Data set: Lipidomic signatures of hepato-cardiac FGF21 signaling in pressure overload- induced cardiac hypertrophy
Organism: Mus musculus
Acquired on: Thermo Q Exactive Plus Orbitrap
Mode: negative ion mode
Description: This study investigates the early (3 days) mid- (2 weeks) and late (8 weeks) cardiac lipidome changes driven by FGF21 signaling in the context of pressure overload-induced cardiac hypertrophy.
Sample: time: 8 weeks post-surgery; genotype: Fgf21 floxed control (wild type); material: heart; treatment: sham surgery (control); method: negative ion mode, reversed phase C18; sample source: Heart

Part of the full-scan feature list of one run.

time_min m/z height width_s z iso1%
2.82 200.858 7.2e6 13 - -
2.82 242.906 4.2e6 8 1 4
2.82 158.974 4.1e6 14 1 3
2.82 532.182 2.3e6 5 - -
2.82 199.850 1.9e6 18 - -
2.82 243.906 8.6e5 10 1 10
2.82 381.175 8.1e5 4 - -
2.82 216.853 7.4e5 10 - -
2.82 397.169 6.1e5 4 - -
2.82 150.888 6.1e5 6 - -
2.82 723.596 5.2e5 5 - -
2.82 489.217 5.1e5 5 - -
2.86 655.444 2.4e6 5 1 35
3.01 341.270 5.6e5 4 1 23
3.03 492.347 5.5e5 5 1 26
3.05 199.850 9.0e5 8 - -
3.09 669.460 1.5e7 5 1 40
3.13 523.307 5.8e5 4 1 24
3.15 199.850 8.8e5 11 - -
3.32 527.396 1.7e6 5 1 31
3.38 865.504 5.9e6 4 1 57
3.41 635.412 5.7e6 4 1 45
3.46 407.248 5.3e5 4 - -
3.55 243.899 4.2e6 77 - -
3.55 244.897 3.0e6 73 - -
3.55 199.850 2.2e6 12 - -
3.55 246.824 2.0e6 44 - -
3.55 841.503 1.8e6 5 1 45
3.55 245.895 1.7e6 77 - -
3.55 243.824 1.4e6 41 1 8
3.55 244.823 1.4e6 44 - -
3.55 240.825 1.2e6 59 1 4
3.55 336.856 1.1e6 31 1 11
3.55 198.903 1.1e6 84 - -
3.55 197.851 9.7e5 41 1 6
3.55 248.826 7.9e5 15 - -
3.55 334.856 7.9e5 20 - -
3.55 216.853 6.9e5 12 - -
3.55 222.874 6.6e5 42 - -
3.55 333.857 6.6e5 15 - -
